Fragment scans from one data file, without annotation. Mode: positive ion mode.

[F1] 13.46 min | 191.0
{110.9, 10000}; {172.9, 2522}

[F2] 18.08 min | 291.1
{175.1, 10000}

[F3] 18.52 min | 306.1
{128.0, 1089}; {143.1, 862}; {160.0, 1131}; {177.0, 824}; {179.1, 968}; {210.1, 448}; {254.1, 9575}; {272.1, 10000};
{288.1, 6304}

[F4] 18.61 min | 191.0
{110.9, 10000}; {172.9, 2000}

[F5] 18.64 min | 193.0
{146.9, 419}; {174.9, 10000}

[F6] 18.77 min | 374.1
{136.0, 402}; {165.1, 1425}; {182.1, 10000}

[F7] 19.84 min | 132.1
{85.9, 10000}

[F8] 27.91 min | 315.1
{107.9, 665}; {109.1, 807}; {151.0, 604}; {152.0, 4326}; {152.9, 10000}; {163.0, 842}; {165.0, 1572}; {195.1, 473};
{225.1, 1019}

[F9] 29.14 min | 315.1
{109.0, 710}; {151.0, 616}; {152.0, 3523}; {153.0, 10000}; {163.0, 735}; {165.1, 937}; {195.0, 433}; {225.1, 683}

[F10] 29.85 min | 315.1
{123.0, 563}; {153.0, 10000}

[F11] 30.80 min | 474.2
{327.1, 10000}; {345.1, 1891}; {456.2, 1732}

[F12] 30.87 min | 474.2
{327.1, 10000}; {345.1, 2089}; {456.1, 1428}

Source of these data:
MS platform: LTQ-FT
